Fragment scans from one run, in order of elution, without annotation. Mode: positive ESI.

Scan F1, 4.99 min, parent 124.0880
Peak m/z	height (%)
82.030	31
82.082	5
99.027	23
107.045	26
124.089	100

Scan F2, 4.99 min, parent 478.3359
Peak m/z	height (%)
90.051	11
95.086	11
101.025	11
102.057	12
102.075	11
129.059	11
133.099	12
166.092	11
168.063	11
171.077	11
177.091	17
206.103	24
220.098	11
251.128	11
280.267	14
281.267	20
294.147	11
298.275	12
311.284	11
316.285	32
359.142	11
382.196	11
414.167	11
432.267	11
457.758	11
463.313	11
475.294	11
478.336	100

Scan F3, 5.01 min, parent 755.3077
Peak m/z	height (%)
113.065	18
125.057	15
134.071	16
151.115	17
167.089	14
192.119	15
193.099	14
197.128	18
229.099	14
264.155	15
297.142	16
343.162	21
359.237	16
395.181	14
428.276	15
436.901	22
457.771	16
470.185	15
476.088	17
541.307	17
577.951	18
592.785	15
630.356	17
669.137	24
695.288	36
749.874	15
753.408	15
755.306	100

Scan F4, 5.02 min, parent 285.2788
Peak m/z	height (%)
85.099	36
109.137	39
121.105	69
122.107	34
149.132	29
153.086	39
158.956	33
161.099	25
172.100	30
176.095	33
202.162	30
205.103	34
209.117	52
215.207	37
224.083	34
225.108	25
233.115	37
240.041	26
241.219	28
245.080	29
249.188	32
251.193	31
267.123	47
267.193	30
267.224	44
269.207	36
272.105	33
285.281	100

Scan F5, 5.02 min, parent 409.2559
Peak m/z	height (%)
101.061	33
139.115	32
173.129	28
180.106	29
181.055	30
197.114	30
210.145	28
211.149	29
223.137	37
239.145	50
258.142	29
263.139	37
266.065	36
275.208	37
287.995	27
289.167	31
309.166	31
310.343	27
317.223	29
324.190	37
333.247	28
335.148	31
352.688	29
368.688	40
379.655	31
389.275	30
407.245	43
409.257	100

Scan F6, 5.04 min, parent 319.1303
Peak m/z	height (%)
86.072	24
95.085	19
96.085	22
133.097	19
136.933	19
141.025	22
141.063	20
151.095	28
165.131	17
174.138	17
176.156	19
193.146	23
212.233	19
219.064	18
227.102	19
263.126	19
265.142	20
265.216	19
279.071	26
279.191	18
283.144	18
285.229	16
302.087	18
309.170	20
311.207	17
317.132	16
317.178	17
319.132	100

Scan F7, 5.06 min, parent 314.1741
Peak m/z	height (%)
95.050	35
121.105	40
125.099	37
139.117	35
149.059	56
157.104	34
159.120	68
161.023	34
188.071	35
189.127	40
191.093	49
195.143	41
197.075	40
200.067	37
210.124	38
211.083	40
219.078	37
220.087	35
222.144	38
231.046	34
233.191	34
239.124	35
277.181	37
279.144	37
279.230	57
295.230	39
297.146	100
312.225	35

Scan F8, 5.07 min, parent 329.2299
Peak m/z	height (%)
86.072	17
95.089	13
97.104	13
105.071	14
117.068	16
124.988	14
131.084	15
141.087	16
149.135	14
167.049	13
171.100	13
171.144	16
193.123	13
194.072	15
202.113	14
211.172	13
219.132	14
254.174	13
275.192	14
277.155	18
278.079	15
283.057	14
291.197	15
295.229	14
300.155	15
308.244	14
327.250	13
329.232	100

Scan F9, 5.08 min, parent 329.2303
Peak m/z	height (%)
101.061	23
111.114	21
129.066	21
143.093	25
145.101	26
149.093	23
161.099	27
177.123	21
178.172	20
208.170	21
212.135	22
213.089	20
223.212	34
228.098	25
251.109	23
252.228	22
275.201	30
277.197	27
279.081	21
279.131	21
293.221	40
294.215	27
310.212	24
311.130	27
311.220	51
314.231	25
327.252	40
329.230	100

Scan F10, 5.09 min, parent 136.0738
Peak m/z	height (%)
135.058	34
135.074	28
136.076	100
136.113	28

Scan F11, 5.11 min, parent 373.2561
Peak m/z	height (%)
97.103	22
105.069	17
107.092	18
133.104	19
136.044	22
139.148	17
145.055	17
149.057	20
151.078	17
166.159	18
179.095	16
190.102	22
202.105	37
202.159	22
203.135	19
241.067	18
266.214	17
270.055	17
270.170	21
274.174	17
289.069	20
297.087	19
297.180	18
301.179	20
324.118	20
353.203	18
371.221	17
373.254	100

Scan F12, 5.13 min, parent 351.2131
Peak m/z	height (%)
107.084	23
119.081	29
124.113	23
125.095	22
126.055	24
133.067	27
134.105	22
144.092	27
153.091	26
202.111	25
221.073	33
227.057	25
241.197	25
280.095	28
281.104	27
291.189	24
293.105	27
301.092	25
319.667	23
331.193	22
332.120	26
332.188	27
335.254	29
339.211	22
341.228	28
349.146	28
349.193	53
351.211	100

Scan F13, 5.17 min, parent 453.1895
Peak m/z	height (%)
120.079	8
125.102	9
133.085	8
133.103	10
143.106	9
149.132	8
159.077	9
160.089	10
171.137	10
181.082	8
185.057	10
204.185	9
219.115	8
229.144	9
243.134	9
255.100	8
259.059	9
263.139	8
267.149	9
344.187	8
352.222	8
369.135	9
390.303	9
394.193	9
437.246	9
451.304	8
451.371	12
453.188	100

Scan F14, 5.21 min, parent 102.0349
Peak m/z	height (%)
79.019	96
79.946	9
82.023	47
84.958	21
88.024	100
91.959	7
95.033	25
97.035	32

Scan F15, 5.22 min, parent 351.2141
Peak m/z	height (%)
107.084	29
111.081	30
133.069	49
134.069	28
136.074	30
143.070	38
154.099	30
157.082	30
161.089	33
185.106	29
185.133	45
187.118	41
212.051	57
215.151	37
221.067	37
227.039	38
228.194	40
239.171	33
241.108	31
267.055	31
307.065	30
308.261	35
314.157	36
316.197	28
328.139	39
333.240	34
335.304	38
349.200	100

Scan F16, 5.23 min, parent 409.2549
Peak m/z	height (%)
127.075	26
147.112	31
157.097	32
174.104	31
177.992	26
194.094	26
208.149	25
219.085	30
232.060	29
245.146	26
279.091	27
289.093	25
310.695	33
321.154	28
322.156	25
333.173	26
339.163	26
352.199	26
360.191	30
361.206	26
365.165	30
370.191	26
371.177	26
390.264	27
391.249	27
393.227	26
407.236	26
409.255	100

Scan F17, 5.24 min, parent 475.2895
Peak m/z	height (%)
105.071	18
119.083	22
124.129	16
135.083	15
196.133	14
217.130	15
233.121	21
287.125	16
307.180	15
333.189	14
334.115	14
334.675	15
353.218	13
361.440	15
377.276	13
382.670	14
387.340	14
413.286	13
420.698	15
437.341	18
454.353	14
457.274	15
458.318	14
466.708	16
472.909	14
473.257	16
473.297	19
475.287	100

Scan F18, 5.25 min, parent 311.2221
Peak m/z	height (%)
85.099	44
89.058	42
109.068	46
113.097	50
123.117	50
131.091	42
134.103	47
139.026	46
141.129	63
151.116	53
155.110	100
159.122	47
170.921	65
178.132	42
183.212	42
209.152	41
211.065	40
223.099	50
223.141	42
227.063	42
240.130	47
243.140	50
252.165	45
265.210	44
283.149	45
293.208	78
295.245	49
311.218	63

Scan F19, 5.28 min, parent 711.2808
Peak m/z	height (%)
101.061	21
102.091	22
109.070	23
129.072	21
131.093	27
137.047	22
143.074	20
145.106	27
180.093	26
235.132	22
251.169	25
267.149	23
268.122	21
278.162	23
288.161	24
353.188	20
399.234	22
401.187	25
403.237	28
404.246	21
411.179	26
427.231	26
449.721	22
535.255	20
557.810	24
628.291	20
709.500	20
711.276	100

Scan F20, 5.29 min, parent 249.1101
Peak m/z	height (%)
84.043	10
84.958	7
111.121	10
124.090	7
125.964	8
158.070	5
172.105	8
178.130	7
179.110	9
182.057	5
189.065	7
193.008	4
195.129	2
199.067	6
204.173	10
206.095	13
208.069	7
226.106	8
231.122	7
232.933	8
249.112	100

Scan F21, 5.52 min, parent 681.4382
Peak m/z	height (%)
89.058	4
105.069	4
111.083	4
131.088	7
161.010	4
161.135	5
211.154	4
215.163	4
227.123	4
245.146	5
268.177	6
329.180	4
340.702	4
343.128	5
353.278	4
355.129	4
365.218	4
371.721	4
391.152	5
449.274	4
469.198	4
539.328	4
541.318	4
560.313	4
589.985	6
660.091	5
679.458	22
681.439	100

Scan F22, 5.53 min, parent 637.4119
Peak m/z	height (%)
117.096	6
166.097	6
167.101	7
203.140	6
211.134	7
214.137	6
217.103	7
219.153	6
220.060	8
223.167	6
249.194	6
251.181	6
252.143	8
257.206	7
276.209	6
282.145	7
319.187	6
335.217	6
336.218	6
380.895	7
419.264	7
515.332	7
559.299	9
605.469	6
634.466	7
635.297	7
635.406	9
637.414	100

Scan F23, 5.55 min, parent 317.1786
Peak m/z	height (%)
107.086	41
110.104	29
111.082	24
114.067	30
115.074	30
135.076	33
150.027	21
159.009	20
171.006	24
179.152	20
192.982	32
227.003	21
243.099	20
252.269	28
253.211	26
254.278	26
259.091	29
264.268	22
270.279	37
271.252	24
282.281	30
289.167	35
299.165	100
300.168	23
300.286	28
301.295	24
302.059	22
317.175	80

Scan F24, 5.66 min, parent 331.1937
Peak m/z	height (%)
91.056	18
92.062	16
105.072	28
109.109	19
121.105	17
122.082	13
135.120	17
141.001	17
151.098	16
159.013	16
165.095	17
173.129	13
174.132	14
181.903	16
202.121	14
207.115	15
211.114	15
220.169	13
231.215	13
293.084	15
294.212	16
312.165	16
313.183	100
314.190	23
328.704	18
329.176	17
329.212	24
331.192	68

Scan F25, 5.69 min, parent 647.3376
Peak m/z	height (%)
95.090	5
131.086	5
145.098	6
169.104	4
174.098	4
208.117	5
263.251	6
281.187	5
285.183	7
286.155	4
304.163	5
333.202	10
334.206	8
335.165	100
335.224	5
336.168	14
337.164	11
339.251	5
344.171	5
345.212	5
353.174	27
354.175	6
405.169	4
406.992	5
413.293	5
443.846	5
506.304	4
577.429	4

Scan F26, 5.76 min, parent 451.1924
Peak m/z	height (%)
83.087	35
89.060	39
95.071	37
171.079	35
214.038	38
222.974	37
227.144	34
232.081	40
232.172	37
240.987	38
266.116	35
269.151	34
279.037	35
338.164	39
351.133	47
352.131	35
358.178	39
366.290	38
369.137	100
369.317	34
383.090	35
387.147	53
405.157	78
410.161	47
426.139	42
428.178	66
429.181	36
449.276	56

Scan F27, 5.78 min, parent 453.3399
Peak m/z	height (%)
85.105	14
89.060	42
90.066	15
99.048	23
109.012	16
133.086	31
171.174	16
173.134	15
178.119	20
187.153	18
215.201	23
221.139	17
222.973	17
252.158	15
266.198	17
315.239	15
321.281	15
327.200	26
351.130	27
369.137	31
387.149	38
388.151	23
389.139	17
405.160	35
412.166	16
428.178	22
429.179	40
453.336	100

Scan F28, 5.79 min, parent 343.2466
Peak m/z	height (%)
105.075	25
111.120	32
148.083	28
151.149	29
153.130	37
159.111	23
165.092	24
172.093	28
173.097	28
185.030	28
201.088	27
204.113	22
226.126	32
241.240	22
250.262	24
262.229	32
280.264	23
296.220	27
298.278	40
303.165	28
307.180	26
307.260	46
308.118	25
309.193	27
325.240	27
325.263	25
327.246	28
343.244	100

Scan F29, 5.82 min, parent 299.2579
Peak m/z	height (%)
80.061	29
81.071	26
95.085	38
97.102	28
107.087	50
109.103	24
121.100	26
123.117	24
126.102	24
133.100	45
139.152	25
141.128	35
153.131	23
161.136	28
165.128	34
213.178	28
237.224	24
239.231	36
241.086	28
257.245	59
263.239	26
275.262	29
280.268	25
281.246	75
283.155	27
287.142	29
290.158	25
299.255	100

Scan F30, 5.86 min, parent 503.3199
Peak m/z	height (%)
89.063	4
93.070	4
99.084	3
109.103	6
127.075	4
131.093	3
135.115	3
177.113	5
178.127	3
187.148	7
189.163	4
191.104	4
209.150	3
238.174	3
313.209	3
331.174	3
338.164	3
369.061	3
375.182	3
407.125	4
407.333	4
437.299	4
441.330	6
446.363	3
472.312	3
486.256	3
501.387	5
503.319	100

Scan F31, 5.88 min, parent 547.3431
Peak m/z	height (%)
117.098	7
119.085	8
125.091	6
127.111	7
137.096	7
165.097	9
172.103	7
175.102	6
176.089	6
193.156	12
199.145	9
259.139	6
271.252	7
291.117	7
317.226	7
330.158	8
341.260	7
361.164	6
406.239	8
485.244	6
503.396	7
515.285	7
528.346	10
531.316	7
544.328	6
545.359	7
545.394	12
547.345	100

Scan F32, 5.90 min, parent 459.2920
Peak m/z	height (%)
109.062	13
115.082	10
118.094	10
121.065	11
165.087	12
175.110	16
187.137	11
189.151	11
217.156	11
217.194	10
229.195	12
241.160	10
251.181	11
260.007	14
277.221	15
283.164	11
354.258	10
357.204	10
368.271	12
414.656	12
416.776	12
425.346	13
441.290	14
443.292	19
443.344	23
457.289	26
457.341	13
459.291	100

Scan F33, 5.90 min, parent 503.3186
Peak m/z	height (%)
87.052	16
158.107	12
161.134	16
163.151	12
169.127	14
171.121	12
177.115	14
217.097	15
247.211	14
248.172	12
253.176	12
275.199	14
277.214	13
310.131	12
318.324	14
320.232	12
322.224	14
347.195	15
413.233	16
431.181	23
433.185	13
435.175	12
444.214	13
458.158	12
483.351	13
489.334	18
501.316	20
503.321	100

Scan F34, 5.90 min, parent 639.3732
Peak m/z	height (%)
91.056	23
99.046	21
107.090	23
121.103	38
143.084	21
153.025	26
175.117	29
175.136	22
185.024	22
191.109	21
207.098	24
243.140	22
251.206	22
293.213	43
313.179	100
313.227	24
314.188	29
315.188	23
324.232	25
327.198	75
328.210	38
331.192	32
345.211	55
429.276	21
458.345	35
458.388	24
478.367	24
636.398	23

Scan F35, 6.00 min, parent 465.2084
Peak m/z	height (%)
123.086	47
135.080	34
177.141	37
201.035	32
219.129	41
229.219	35
258.992	44
268.095	34
311.161	33
318.256	38
335.118	34
359.059	49
363.279	37
365.144	57
371.069	38
383.152	46
384.160	56
385.294	51
401.168	48
402.168	33
403.171	50
419.174	100
420.185	44
424.195	38
435.167	44
440.150	40
442.192	58
463.258	33

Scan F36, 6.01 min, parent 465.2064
Peak m/z	height (%)
87.044	38
108.082	41
121.101	38
131.083	35
133.104	36
149.137	37
189.133	37
240.985	39
241.092	40
317.185	40
337.294	41
365.147	60
367.135	39
383.149	76
384.159	44
385.292	83
395.117	41
400.708	38
401.169	63
403.179	41
419.095	36
419.179	55
421.177	44
437.184	61
440.159	55
442.195	100
460.151	38
460.199	53

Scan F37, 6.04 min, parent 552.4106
Peak m/z	height (%)
95.083	28
109.101	30
117.097	30
129.104	23
135.120	29
172.121	25
179.099	27
186.166	24
187.109	27
188.112	27
199.181	70
213.166	62
227.174	41
253.229	38
290.168	23
295.246	33
326.250	24
327.243	36
382.180	25
405.203	27
439.332	36
439.939	22
473.297	30
514.757	27
517.372	23
533.333	28
535.321	39
552.412	100

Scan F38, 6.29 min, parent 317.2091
Peak m/z	height (%)
97.102	5
99.047	5
111.078	6
111.118	7
125.134	6
137.133	6
149.139	7
175.149	7
177.162	6
179.144	5
182.156	6
207.081	6
217.191	8
221.218	6
223.161	6
227.174	6
233.084	6
240.239	8
245.224	6
265.213	5
269.244	6
277.088	8
296.210	5
297.247	7
299.254	8
308.708	6
313.709	7
317.208	100

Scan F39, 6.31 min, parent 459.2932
Peak m/z	height (%)
109.103	6
127.113	7
135.120	7
151.115	7
165.100	8
185.132	8
195.122	13
196.131	7
199.146	7
279.214	7
289.184	11
293.248	7
304.191	7
346.195	7
369.268	7
399.268	7
407.390	7
423.295	7
423.336	12
425.300	11
433.188	8
443.321	7
443.361	10
444.294	8
457.306	10
457.352	18
457.792	9
459.291	100

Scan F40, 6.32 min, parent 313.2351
Peak m/z	height (%)
95.088	14
109.062	13
109.101	12
110.104	13
127.114	16
142.127	13
157.127	18
158.087	14
171.100	13
187.148	13
190.118	12
233.158	19
243.167	13
251.143	12
259.206	14
267.227	13
269.239	14
271.147	15
277.221	29
282.104	13
285.074	12
294.163	13
294.302	14
295.225	25
296.249	18
301.085	13
311.288	14
313.233	100

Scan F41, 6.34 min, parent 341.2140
Peak m/z	height (%)
79.058	34
81.079	36
91.055	37
105.037	36
105.069	61
106.037	32
106.080	40
111.049	39
113.135	37
127.151	34
131.088	40
149.045	39
149.137	34
161.081	32
167.137	34
173.139	32
179.139	46
183.042	32
195.134	32
245.227	58
263.236	99
265.145	35
280.265	53
298.274	100
307.259	53
311.691	32
322.247	93
341.212	99

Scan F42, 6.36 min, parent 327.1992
Peak m/z	height (%)
95.089	39
97.104	34
104.065	42
105.071	34
106.047	35
109.099	37
117.072	37
123.117	34
139.150	36
145.099	40
151.149	37
162.102	45
163.151	37
165.041	37
177.112	37
199.044	40
205.094	39
205.160	39
233.093	35
245.230	46
246.227	51
259.209	45
267.272	48
271.223	34
291.198	37
309.207	65
312.228	37
327.202	100

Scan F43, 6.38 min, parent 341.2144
Peak m/z	height (%)
86.105	13
91.057	13
95.087	13
111.078	10
131.090	11
150.146	11
152.062	10
163.075	33
183.096	10
184.168	10
185.028	13
199.045	12
200.139	12
213.058	10
227.081	13
241.084	10
275.278	13
277.216	15
280.264	11
283.147	11
298.275	14
303.177	10
305.270	16
310.250	12
321.242	21
322.177	11
323.241	10
341.215	100

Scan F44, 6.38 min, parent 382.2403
Peak m/z	height (%)
91.056	7
159.010	5
185.028	5
199.041	6
203.044	4
303.172	4
341.214	100
342.216	14
343.211	6
359.225	54
360.223	17
361.224	8
380.284	5
380.308	8

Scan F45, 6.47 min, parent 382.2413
Peak m/z	height (%)
91.056	5
131.084	4
133.091	4
171.010	4
185.027	6
341.215	100
342.219	22
343.216	5
359.226	48
360.229	10
361.224	7

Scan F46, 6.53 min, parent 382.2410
Peak m/z	height (%)
91.058	7
119.088	5
135.078	4
145.103	7
159.009	10
171.010	10
185.028	10
199.042	20
201.049	4
221.099	4
286.159	6
293.704	4
299.173	6
324.326	9
341.215	100
342.218	27
343.208	9
343.217	4
350.209	5
356.288	4
359.225	57
360.229	10
380.342	5
382.246	6

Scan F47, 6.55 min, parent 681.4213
Peak m/z	height (%)
89.062	7
91.055	16
159.011	11
171.021	6
181.164	6
185.025	10
195.054	11
199.041	13
213.055	9
228.085	7
233.127	6
265.083	7
273.130	7
305.199	18
311.182	11
323.207	27
324.206	10
341.214	100
342.218	41
343.213	6
359.222	47
360.224	15
361.220	8
661.440	7
665.372	8
678.471	15
679.436	6
679.489	7

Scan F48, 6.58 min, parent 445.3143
Peak m/z	height (%)
91.059	5
109.100	5
111.118	5
123.088	5
125.088	6
129.095	4
135.120	5
147.124	5
171.121	4
175.111	7
185.100	6
188.124	4
203.115	4
205.197	5
213.164	5
217.159	5
245.158	5
263.167	7
271.203	4
287.204	4
329.249	4
385.019	5
407.296	5
409.353	6
411.328	7
425.302	14
443.314	10
445.316	100

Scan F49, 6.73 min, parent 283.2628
Peak m/z	height (%)
83.088	58
85.102	39
95.084	66
97.064	44
109.100	64
111.081	63
113.135	40
115.078	39
122.111	39
123.120	46
125.098	53
125.133	39
135.119	81
141.164	41
149.134	100
167.143	62
171.136	40
185.150	59
191.179	52
197.156	48
199.168	42
209.196	42
213.184	66
243.133	42
247.242	70
265.253	89
266.261	63
283.259	61

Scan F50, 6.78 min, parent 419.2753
Peak m/z	height (%)
111.045	6
121.100	6
129.075	6
133.089	7
139.039	6
196.138	8
206.058	8
210.123	8
211.082	6
217.153	5
223.138	5
235.186	5
239.145	6
247.099	6
259.169	5
269.102	6
291.226	6
303.231	6
333.169	5
341.282	7
347.176	6
382.337	5
397.174	6
400.351	10
401.190	6
411.303	7
417.289	9
419.275	100

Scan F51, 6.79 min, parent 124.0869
Peak m/z	height (%)
79.058	9
124.087	100

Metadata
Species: Homo sapiens
MS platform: maXis
Preparation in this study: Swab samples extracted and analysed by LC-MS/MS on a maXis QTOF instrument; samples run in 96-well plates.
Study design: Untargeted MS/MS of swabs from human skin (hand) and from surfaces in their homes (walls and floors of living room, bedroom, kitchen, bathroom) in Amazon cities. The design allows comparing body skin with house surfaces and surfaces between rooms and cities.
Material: skin of right hand
Study: Amazon skin and environmental samples
